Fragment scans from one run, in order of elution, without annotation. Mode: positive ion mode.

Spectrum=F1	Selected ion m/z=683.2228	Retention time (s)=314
337.1117	96
338.1129	56
339.1154	20
351.1993	21
353.1066	999
354.1107	227
355.1075	31
365.1443	155
366.1472	162
367.1497	28

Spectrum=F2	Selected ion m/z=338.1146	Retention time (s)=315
81.0752	194
105.0368	472
149.0623	176
197.0169	213
215.0279	266
336.1862	183
338.1146	999

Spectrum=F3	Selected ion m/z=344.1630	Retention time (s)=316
105.0360	973
106.0420	69
121.0322	82
137.0288	59
149.0609	83
163.0790	999
164.0820	91
165.0574	72
197.0162	66
240.2376	173

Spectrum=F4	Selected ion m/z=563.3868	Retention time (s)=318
227.1310	26
323.1651	17
337.1125	51
353.1069	42
353.1944	17
371.1869	18
373.2003	18
409.1729	19
561.3530	65
563.3867	999

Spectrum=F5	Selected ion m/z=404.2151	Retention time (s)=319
93.0725	233
103.0424	69
105.0485	95
105.0721	995
106.0757	72
111.0444	114
121.0675	999
122.0687	66
129.0577	174
147.0671	121

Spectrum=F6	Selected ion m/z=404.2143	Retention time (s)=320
93.0716	175
105.0505	92
105.0725	999
106.0770	54
111.0471	76
119.0514	64
121.0676	743
129.0574	75
149.0625	84
185.0144	55

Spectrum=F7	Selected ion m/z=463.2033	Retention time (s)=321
233.0843	51
347.1172	180
348.1244	70
461.2607	30
463.2021	999

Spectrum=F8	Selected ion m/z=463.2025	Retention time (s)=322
143.0057	32
149.0609	40
233.0822	81
243.0883	43
347.1165	246
348.1188	37
461.2290	37
461.2620	51
461.2999	75
463.2029	999

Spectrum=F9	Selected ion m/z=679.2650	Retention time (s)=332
337.1097	483
338.1160	111
351.2207	20
362.2089	17
365.1430	999
366.1497	251
367.1258	23
367.1617	26
385.1971	31
409.1768	28

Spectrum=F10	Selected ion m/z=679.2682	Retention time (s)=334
337.1126	503
338.1137	118
339.1263	29
363.2267	21
365.1433	999
366.1451	209
367.1470	31
367.1989	19
371.2072	16
385.1989	64

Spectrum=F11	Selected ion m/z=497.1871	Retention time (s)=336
149.0676	29
215.0264	41
233.0835	78
261.1162	114
262.1154	32
285.0703	40
381.1071	103
497.1891	999

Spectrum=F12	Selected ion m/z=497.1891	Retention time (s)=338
105.0355	27
149.0642	35
233.0820	119
261.1142	108
381.1009	89
382.1061	50
497.1884	999

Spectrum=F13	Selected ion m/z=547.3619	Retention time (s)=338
125.1017	69
171.1033	72
189.1145	86
227.1326	67
233.0819	158
337.1122	999
338.1175	171
387.2451	74
529.3478	58
545.3633	150

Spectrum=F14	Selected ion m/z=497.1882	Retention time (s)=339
105.0369	11
157.0871	14
233.0835	250
234.0907	34
261.1157	38
305.1043	14
337.1151	11
381.1015	233
382.1026	47
497.1888	999

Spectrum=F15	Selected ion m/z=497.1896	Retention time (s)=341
129.0526	13
233.0838	218
234.0869	14
261.1137	43
277.0740	68
305.1106	12
381.1036	232
382.1054	62
383.1122	17
497.1898	999

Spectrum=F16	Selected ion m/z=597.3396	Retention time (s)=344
211.0976	91
227.1327	68
337.1142	83
387.2428	32
407.0640	57
409.2276	164
410.2315	68
437.2250	94
595.3547	157
597.3376	999

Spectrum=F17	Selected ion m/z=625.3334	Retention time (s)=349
393.9814	25
437.2242	30
455.9979	23
476.0028	25
478.0023	45
540.0181	107
558.0287	49
622.0425	999
623.0461	266
625.3342	102

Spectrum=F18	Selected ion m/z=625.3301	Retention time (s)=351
393.9781	22
415.9832	19
455.9964	18
476.0057	24
477.9996	46
540.0182	113
558.0305	42
622.0429	999
623.0457	240
625.3334	45

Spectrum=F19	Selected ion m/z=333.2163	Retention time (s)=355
105.0357	408
149.0282	28
149.0630	999
150.0685	121
197.0101	48
211.0688	34
215.0303	97
247.0905	65
273.1046	27
331.1912	38

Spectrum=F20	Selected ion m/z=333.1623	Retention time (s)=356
105.0363	249
106.0391	46
149.0632	999
150.0660	136
179.0045	31
197.0169	61
215.0260	79
229.0801	35
247.0904	44
267.0609	30

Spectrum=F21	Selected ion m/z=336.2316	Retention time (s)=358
105.0364	891
149.0636	999
150.0666	137
151.0706	105
160.9938	114
179.0060	372
197.0162	455
215.0278	913
267.0618	140
285.0699	173

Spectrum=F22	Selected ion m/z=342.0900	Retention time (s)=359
105.0363	999
106.0397	75
149.0634	594
150.9879	145
163.0787	105
168.9988	93
195.0147	97
212.9898	194
239.0052	203
283.0328	267

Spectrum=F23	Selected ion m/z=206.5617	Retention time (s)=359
77.0401	73
95.0525	223
105.0371	824
106.0402	88
150.9883	228
160.9953	247
168.9973	63
179.0065	457
197.0180	999
198.0185	158

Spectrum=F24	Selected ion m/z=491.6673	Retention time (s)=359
105.0364	271
149.0632	494
215.0277	88
285.0713	76
334.1041	999
335.1064	128
371.0891	111
389.1005	88
475.1179	274
476.1209	78

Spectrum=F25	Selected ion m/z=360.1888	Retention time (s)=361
105.0365	383
106.0403	53
121.0265	113
149.0630	999
150.0674	83
163.0779	127

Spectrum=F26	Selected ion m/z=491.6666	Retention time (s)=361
105.0364	309
149.0630	542
215.0275	95
285.0710	85
334.1036	999
335.1068	132
371.0886	123
389.0999	90
475.1176	280
476.1208	78

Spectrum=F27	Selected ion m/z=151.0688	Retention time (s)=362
77.0416	193
78.0447	22
95.0520	320
96.0557	34
105.0381	999
106.0413	156
149.0630	190

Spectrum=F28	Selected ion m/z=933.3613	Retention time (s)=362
451.0493	15
469.0582	76
470.0637	15
619.2394	999
620.2424	356
621.2417	114
622.2408	23
623.2325	15
637.2500	104
638.2518	34

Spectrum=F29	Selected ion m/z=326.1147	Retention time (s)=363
105.0370	549
106.0409	53
149.0632	999
150.0681	72
181.0380	62
199.0517	127
200.0479	62
207.0546	41
225.0625	70
303.0762	58

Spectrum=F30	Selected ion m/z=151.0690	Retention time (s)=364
77.0413	182
78.0446	14
95.0519	305
96.0561	29
105.0380	999
106.0410	156
107.0434	16
149.0628	206

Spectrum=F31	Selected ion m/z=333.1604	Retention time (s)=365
95.0517	15
105.0365	344
106.0397	29
149.0632	999
150.0663	101
160.9948	22
179.0059	49
197.0166	93
215.0275	147
285.0715	20

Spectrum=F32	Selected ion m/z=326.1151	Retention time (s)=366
95.0528	49
105.0363	751
106.0366	43
149.0632	999
150.0670	94
199.0517	112
215.0276	49
225.0677	122

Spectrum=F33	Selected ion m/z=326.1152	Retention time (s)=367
95.0539	44
105.0360	578
106.0411	43
149.0629	999
150.0665	84
199.0517	128
207.0549	74
225.0636	164
303.0802	68

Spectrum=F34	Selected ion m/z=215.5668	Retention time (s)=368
56.9720	42
77.0431	138
95.0509	140
105.0372	999
160.9956	211
179.0057	509
197.0167	834
198.0201	64

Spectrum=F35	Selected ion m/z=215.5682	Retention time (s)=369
77.0414	151
95.0513	231
105.0362	885
106.0434	143
160.9951	174
179.0061	689
197.0176	999
198.0161	76

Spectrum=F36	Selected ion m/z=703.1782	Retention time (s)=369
149.0640	47
285.0719	53
337.1140	41
389.0579	142
391.0544	40
407.0670	999
408.0698	171
409.0643	286
410.0667	35
425.0814	30

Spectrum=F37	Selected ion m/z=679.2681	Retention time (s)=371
337.1127	458
338.1161	123
339.1183	19
365.1454	999
366.1479	225
367.1519	28
383.1846	17
387.0824	44
405.0953	23
677.4586	25

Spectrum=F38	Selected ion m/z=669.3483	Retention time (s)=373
233.0824	64
337.1131	779
338.1165	161
355.2261	246
371.2193	56
373.2348	999
374.2388	170
391.2473	325
392.2478	79
669.3459	173

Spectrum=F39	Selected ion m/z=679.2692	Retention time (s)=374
337.1129	535
338.1166	110
339.1258	16
361.2393	13
365.1452	999
366.1479	217
367.1526	37
373.2300	14
387.0890	19
677.4561	16

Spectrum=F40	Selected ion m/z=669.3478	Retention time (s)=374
233.0861	79
337.1133	959
338.1163	208
353.1061	65
355.2216	161
371.2201	140
373.2353	999
374.2398	179
391.2451	283
669.3459	220

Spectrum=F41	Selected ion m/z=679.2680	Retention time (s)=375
337.0596	18
337.1130	463
338.1166	101
339.1201	23
365.0685	14
365.1451	999
366.1487	253
367.1562	35
387.0871	12
677.4620	23

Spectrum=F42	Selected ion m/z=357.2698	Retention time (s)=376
105.0375	95
142.1604	88
149.0633	43
163.0793	157
174.9954	44
193.0075	60
249.0721	123
267.0824	62
296.2672	80
357.2712	999

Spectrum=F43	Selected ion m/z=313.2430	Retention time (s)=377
95.0527	12
105.0364	333
106.0393	27
149.0632	999
150.0662	59
197.0176	13
215.0279	21
249.0689	22
293.2169	28
313.2427	122

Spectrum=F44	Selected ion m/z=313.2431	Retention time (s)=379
95.0511	13
105.0368	307
106.0419	15
109.1052	11
149.0635	999
150.0679	58
215.0307	10
293.2174	31
313.2412	159

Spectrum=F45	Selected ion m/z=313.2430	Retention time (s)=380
95.0510	11
105.0365	300
106.0402	11
109.1048	13
149.0634	999
150.0669	50
249.0705	13
293.2163	24
313.2424	177

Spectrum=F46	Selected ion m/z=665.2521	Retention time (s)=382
337.1130	848
338.1160	192
339.1115	31
351.1291	999
352.1318	213
353.1350	23
367.1859	27
371.2191	45
663.3528	22
663.4426	39

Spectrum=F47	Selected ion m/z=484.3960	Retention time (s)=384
133.0902	899
133.1109	452
177.1142	753
215.0231	653
253.1499	999
267.0588	387
419.1898	437
419.3282	642
429.3137	552
447.3269	527

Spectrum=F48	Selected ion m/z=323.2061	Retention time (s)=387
109.0082	148
137.0032	999
138.0075	81
155.0147	132
211.0739	39
215.0273	85

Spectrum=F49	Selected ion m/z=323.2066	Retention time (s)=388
109.0080	106
137.0036	999
138.0090	38
155.0149	81
195.0858	93
197.0128	37
215.0281	70
223.0790	102
251.0703	42

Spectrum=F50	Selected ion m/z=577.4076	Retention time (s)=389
149.0660	31
261.1155	358
262.1198	45
337.1121	463
338.1163	107
365.1453	102
467.2832	33
559.2966	65
575.3688	34
577.4062	999

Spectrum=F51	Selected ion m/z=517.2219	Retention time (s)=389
105.0375	116
149.0635	999
150.0706	70
193.0871	35
233.0844	43
515.3036	47
515.3885	93

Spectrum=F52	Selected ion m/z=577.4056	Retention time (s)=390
149.0648	48
261.1159	387
262.1201	71
279.1490	35
337.1135	809
338.1154	144
339.1183	31
365.1425	112
575.3748	60
577.4055	999

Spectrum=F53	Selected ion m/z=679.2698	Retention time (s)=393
335.1974	17
337.1134	999
337.2052	12
338.1171	181
339.1187	14
353.2089	14
365.1460	633
366.1493	148
367.1517	17

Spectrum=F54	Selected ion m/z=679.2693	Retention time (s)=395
335.2011	13
337.1142	999
338.1178	208
339.1191	32
353.2102	14
365.1463	595
366.1499	131
367.1513	17

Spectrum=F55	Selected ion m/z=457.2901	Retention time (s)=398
105.0358	24
149.0664	23
197.0160	9
215.0287	10
265.1490	11
291.1602	12
313.1682	12
435.1003	10
454.2070	24
457.2892	999

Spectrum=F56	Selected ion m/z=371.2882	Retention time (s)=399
105.0380	157
297.4953	54
371.2858	999

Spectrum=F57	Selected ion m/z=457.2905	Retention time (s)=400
105.0381	15
149.0632	20
159.1232	13
163.0793	18
197.0164	12
215.0315	11
435.0979	10
454.2023	57
455.2111	21
457.2885	999

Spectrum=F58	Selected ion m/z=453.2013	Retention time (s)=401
105.0368	61
111.0499	54
149.0602	93
155.0725	101
163.0308	48
163.1386	58
215.0317	55
295.0804	165
331.1584	48
453.2020	999

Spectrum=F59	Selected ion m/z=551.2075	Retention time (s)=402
105.0375	118
106.0352	17
149.0640	999
150.0667	122
163.0795	36
193.0911	50
333.1020	22
503.1503	11
548.3986	77
549.3644	17

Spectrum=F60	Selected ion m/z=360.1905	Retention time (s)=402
95.0521	19
105.0369	881
106.0405	52
163.0797	999
164.0826	108
165.0861	13
179.0075	43
197.0161	86
215.0285	120
341.0791	16

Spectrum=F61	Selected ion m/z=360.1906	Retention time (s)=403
95.0527	21
105.0371	980
106.0403	64
160.9956	19
163.0798	999
164.0835	99
179.0062	46
197.0172	99
215.0288	162
216.0314	13

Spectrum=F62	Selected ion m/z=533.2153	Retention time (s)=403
105.0368	738
163.0800	874
215.0289	120
301.1173	344
362.1378	999
363.1395	139
399.1227	461
503.1522	907
504.1564	278
521.1630	344

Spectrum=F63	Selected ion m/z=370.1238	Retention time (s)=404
95.0528	33
105.0368	999
106.0402	85
150.9876	38
163.0798	474
164.0836	40
212.9895	28
253.0218	56
311.0688	57
367.1568	26

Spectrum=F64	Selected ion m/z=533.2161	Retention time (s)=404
105.0368	891
163.0798	999
215.0289	185
301.1177	376
362.1377	943
381.1118	165
399.1232	611
503.1526	922
504.1556	300
521.1628	334

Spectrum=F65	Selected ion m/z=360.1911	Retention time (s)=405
95.0518	12
105.0369	908
106.0407	63
163.0798	999
164.0835	91
179.0061	53
197.0176	93
215.0284	144
216.0318	15
319.0587	12

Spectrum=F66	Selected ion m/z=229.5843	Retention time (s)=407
77.0405	59
95.0527	137
105.0374	554
106.0451	38
160.9948	118
179.0078	427
197.0174	671
198.0215	63
215.0292	999
216.0329	82

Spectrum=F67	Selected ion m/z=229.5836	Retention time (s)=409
77.0413	46
95.0531	95
105.0371	585
106.0401	59
160.9975	95
163.0817	66
179.0073	308
197.0185	749
215.0297	999
216.0348	89

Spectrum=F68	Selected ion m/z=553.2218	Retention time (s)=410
105.0364	39
121.0695	42
133.0913	61
149.0652	75
333.1043	167
431.1764	204
550.0020	41
551.3366	234
551.6678	109
553.2214	999

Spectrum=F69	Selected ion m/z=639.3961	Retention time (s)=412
133.0903	157
144.0811	77
166.0942	68
177.1177	74
337.2122	81
407.2108	64
451.2390	64
637.3872	257
637.7208	214
639.3928	999

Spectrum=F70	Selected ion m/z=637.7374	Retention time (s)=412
133.0897	347
144.0816	229
177.1167	244
247.2106	232
319.2054	245
337.2159	999
338.2180	266
355.2257	445
365.1466	308
407.2166	254

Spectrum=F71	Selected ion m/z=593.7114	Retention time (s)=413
89.0628	480
121.0692	372
133.0892	999
144.0811	623
147.0839	276
177.1184	525
247.2122	608
407.2155	450
451.2392	465
495.2718	383

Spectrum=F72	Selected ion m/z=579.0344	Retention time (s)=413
89.0625	470
121.0687	337
133.0893	999
144.0806	575
177.1180	562
247.2125	611
291.2411	355
407.2157	444
451.2453	568
495.2712	318

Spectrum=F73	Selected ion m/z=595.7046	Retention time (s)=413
89.0627	65
133.0899	138
144.0795	69
177.1175	84
407.2157	59
451.2427	76
593.3586	386
593.6906	350
594.0271	190
595.6989	999

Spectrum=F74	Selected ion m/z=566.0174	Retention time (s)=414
89.0628	79
121.0680	98
133.0904	144
177.1176	108
247.2130	85
407.2150	79
451.2442	99
564.0064	547
564.3420	468
566.0126	999

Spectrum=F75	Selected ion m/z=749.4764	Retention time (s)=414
89.0635	42
133.0900	90
144.0813	35
166.0964	30
177.1176	43
247.2139	63
291.2406	49
746.4632	62
746.9705	49
749.4713	999

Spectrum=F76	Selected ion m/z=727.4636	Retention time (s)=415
133.0905	91
144.0815	33
166.0956	27
177.1174	48
247.2145	56
291.2415	44
724.4479	59
724.9536	46
725.4575	30
727.4583	999

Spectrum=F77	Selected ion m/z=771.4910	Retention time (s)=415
133.0902	74
166.0955	29
177.1172	39
247.2136	49
291.2408	43
451.2451	27
768.4754	55
768.9832	61
769.4982	27
771.4852	999

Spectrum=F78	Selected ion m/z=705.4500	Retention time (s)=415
133.0905	15
163.0804	19
243.1068	12
291.2416	10
365.1479	999
366.1514	187
367.1542	17
702.4374	16
702.9359	11
705.4437	248

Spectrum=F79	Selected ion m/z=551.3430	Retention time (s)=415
89.0632	87
121.0685	85
133.0906	142
177.1187	110
247.2132	67
407.2196	62
451.2505	107
549.3333	561
549.6689	494
551.3407	999

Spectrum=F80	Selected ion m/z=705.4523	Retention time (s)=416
89.0644	24
133.0909	45
177.1198	26
247.2145	33
291.2436	21
365.1499	999
366.1538	195
702.4382	46
702.9425	34
705.4476	773

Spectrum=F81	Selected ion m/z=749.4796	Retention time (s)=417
89.0634	26
133.0913	67
144.0831	26
166.0957	29
177.1184	36
247.2137	37
291.2413	38
746.4675	57
746.9769	35
749.4760	999

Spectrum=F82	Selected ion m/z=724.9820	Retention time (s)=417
89.0640	372
133.0905	999
144.0817	342
166.0970	269
177.1192	569
247.2141	705
291.2423	583
365.1496	361
407.2170	237
451.2462	278

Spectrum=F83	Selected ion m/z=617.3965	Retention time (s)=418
89.0641	26
133.0906	54
177.1199	27
247.2150	39
291.2424	25
540.0283	48
614.3835	95
614.8843	62
615.3867	24
617.3922	999

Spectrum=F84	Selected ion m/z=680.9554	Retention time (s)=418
89.0637	68
121.0697	73
133.0915	164
177.1189	77
247.2154	125
291.2409	76
337.1176	418
338.1190	73
365.1501	999
366.1541	224

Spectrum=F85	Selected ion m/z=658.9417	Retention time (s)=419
89.0637	416
121.0701	374
133.0906	999
144.0826	348
166.0958	251
177.1180	389
247.2150	812
291.2434	474
407.2171	250
451.2477	300

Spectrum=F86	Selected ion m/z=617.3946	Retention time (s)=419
89.0632	23
133.0905	48
247.2146	30
291.2418	25
540.0259	54
558.0342	21
614.3824	94
614.8838	56
615.3840	30
617.3912	999

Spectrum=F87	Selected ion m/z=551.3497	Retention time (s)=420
89.0645	22
121.0681	26
133.0905	41
177.1199	20
247.2139	23
548.3405	97
548.8414	59
549.3373	80
549.6680	46
551.3490	999

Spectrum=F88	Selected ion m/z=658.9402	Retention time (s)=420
89.0638	261
121.0695	324
133.0908	751
144.0826	241
166.0965	279
177.1180	358
247.2160	538
291.2422	320
365.1494	999
407.2181	210

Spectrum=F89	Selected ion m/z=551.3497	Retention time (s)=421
121.0694	32
133.0913	52
177.1193	25
247.2135	29
451.2474	23
548.3410	88
548.8401	77
549.3387	49
549.6716	27
551.3492	999

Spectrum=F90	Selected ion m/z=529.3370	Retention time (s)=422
89.0642	23
121.0679	32
133.0910	37
177.1159	18
247.2137	28
451.2448	21
526.3256	87
526.8293	91
527.3287	29
529.3350	999

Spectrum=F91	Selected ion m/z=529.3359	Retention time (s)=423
89.0639	34
121.0689	49
133.0914	33
233.0859	29
247.2145	33
451.2460	30
526.3270	127
526.8261	84
527.3295	48
529.3344	999

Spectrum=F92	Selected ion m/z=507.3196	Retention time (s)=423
89.0622	35
121.0698	52
133.0914	50
149.0622	35
247.2154	38
451.2467	25
504.3129	122
504.8106	80
505.3086	113
507.3218	999

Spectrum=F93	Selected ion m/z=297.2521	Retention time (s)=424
81.0753	106
95.0892	186
109.1042	99
135.1210	108
158.1961	186
169.1281	148
169.1642	276
183.1434	999
184.1468	98
251.2435	135

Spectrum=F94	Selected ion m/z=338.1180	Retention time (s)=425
105.0360	999
197.0159	717

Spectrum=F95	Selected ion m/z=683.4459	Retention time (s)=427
89.0628	25
133.0894	28
177.1188	24
337.1133	65
338.1183	67
365.1465	142
366.1507	171
367.1538	34
680.4256	35
683.4473	999

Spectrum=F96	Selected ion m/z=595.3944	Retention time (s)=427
89.0625	13
133.0907	25
144.0810	12
149.0668	13
177.1160	17
247.2117	18
592.3654	46
592.8698	16
593.3699	18
595.3948	999

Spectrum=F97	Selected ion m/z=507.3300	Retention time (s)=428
89.0634	491
121.0686	270
133.0876	386
149.0625	323
199.0997	303
381.1990	513
421.2296	631
504.3119	839
504.8109	773
505.3253	999

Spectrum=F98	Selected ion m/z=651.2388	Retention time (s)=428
133.0907	12
337.1145	999
338.1165	219
339.1203	28
353.2104	37
371.2182	44
648.4104	17
649.3266	33
649.4686	109

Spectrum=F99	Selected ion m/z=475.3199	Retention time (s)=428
121.0702	25
207.0608	28
353.2112	43
433.2064	27
451.2106	26
472.3084	111
472.8127	92
473.3595	999
475.3179	607

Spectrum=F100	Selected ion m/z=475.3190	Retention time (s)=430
133.0917	57
241.2234	26
333.2014	28
371.2185	26
433.1996	36
449.1805	75
472.3102	159
472.8130	189
473.3562	639
475.3184	999

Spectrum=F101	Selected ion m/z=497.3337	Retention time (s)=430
89.0632	23
133.0956	21
177.1184	38
415.1960	22
433.2077	50
451.2147	50
494.3220	97
494.8257	80
495.3073	53
497.3338	999

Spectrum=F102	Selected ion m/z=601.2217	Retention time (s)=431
163.0797	13
233.0852	179
234.0880	21
261.1155	11
365.1486	22
381.1047	253
382.1068	50
479.1820	70
480.1859	18
601.2211	999

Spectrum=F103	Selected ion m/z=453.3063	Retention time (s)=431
102.0710	44
133.0869	42
207.0549	39
233.0807	35
433.2002	50
450.2967	295
450.7992	233
451.3130	81
453.3050	999

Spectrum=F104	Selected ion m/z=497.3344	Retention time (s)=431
121.0686	15
133.0892	45
177.1136	16
241.2228	27
433.2064	52
451.2140	31
494.3220	99
494.8258	83
495.3191	53
497.3334	999

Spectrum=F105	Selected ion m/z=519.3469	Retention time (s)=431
89.0649	18
133.0884	41
144.0805	26
411.1391	20
449.1875	34
474.2037	23
516.3416	110
516.8422	53
517.3866	428
519.3469	999

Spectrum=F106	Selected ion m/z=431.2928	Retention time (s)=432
133.0908	94
215.0320	87
251.0885	69
369.1860	57
406.7745	67
428.2834	446
428.7852	446
429.2852	219
429.3301	999
431.2906	765

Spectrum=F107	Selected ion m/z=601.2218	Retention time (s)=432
233.0849	171
234.0874	31
261.1147	10
365.1474	18
381.1049	222
382.1091	51
479.1806	121
480.1847	32
599.3719	10
601.2216	999

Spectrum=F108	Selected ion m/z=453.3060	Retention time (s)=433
133.0917	56
241.2269	31
251.0618	34
251.0842	25
428.2834	67
450.2949	238
450.7970	279
451.2096	34
451.3042	84
453.3060	999

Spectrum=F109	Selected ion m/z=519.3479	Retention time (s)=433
89.0645	22
133.0869	16
177.1164	16
449.1815	31
472.2007	17
474.1944	28
516.3376	78
516.8397	62
517.3850	449
519.3482	999

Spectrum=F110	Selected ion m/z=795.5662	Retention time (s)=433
133.0909	9
792.4841	5
793.5436	29
795.5671	999

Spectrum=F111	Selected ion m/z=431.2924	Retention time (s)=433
89.0625	50
95.0894	36
105.0361	39
107.0878	42
133.0908	72
428.2805	316
428.7845	271
429.3325	999
429.7814	39
431.2935	672

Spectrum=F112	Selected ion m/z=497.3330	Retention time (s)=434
89.0643	35
133.0887	36
177.1167	22
241.2248	21
433.2062	47
451.2184	27
494.3229	119
494.8262	97
495.3222	34
497.3329	999

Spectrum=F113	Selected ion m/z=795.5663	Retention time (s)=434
793.5472	13
795.5653	999

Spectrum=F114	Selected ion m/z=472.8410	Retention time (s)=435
89.0635	435
102.0720	304
133.0883	999
144.0805	329
161.0679	242
177.1144	237
251.0862	331
449.1815	242
470.2944	336
471.3072	458

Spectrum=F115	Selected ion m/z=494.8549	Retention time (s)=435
71.0901	262
89.0636	359
133.0909	999
135.1197	247
144.0820	333
177.1146	608
241.2244	215
277.1025	218
492.3162	304
493.2582	281

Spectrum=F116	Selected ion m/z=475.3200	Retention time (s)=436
89.0641	35
133.0921	26
177.1176	20
411.1351	20
433.2105	38
449.1812	33
472.3071	186
472.8112	140
473.3556	289
475.3193	999

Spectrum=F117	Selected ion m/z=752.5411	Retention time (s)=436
749.4626	15
749.5212	30
752.5408	999

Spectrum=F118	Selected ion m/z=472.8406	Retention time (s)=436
85.1055	346
89.0629	999
133.0903	999
155.1031	317
177.1155	536
233.0764	357
277.1007	397
450.7953	303

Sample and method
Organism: Homo sapiens
Mass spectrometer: maXis
Preparation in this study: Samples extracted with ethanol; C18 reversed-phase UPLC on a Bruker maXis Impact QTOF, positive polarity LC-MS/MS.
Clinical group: healthy late preterm infant
Material: skin swab
Method: C18 RP-UPLC maXis Impact positive mode
Tags: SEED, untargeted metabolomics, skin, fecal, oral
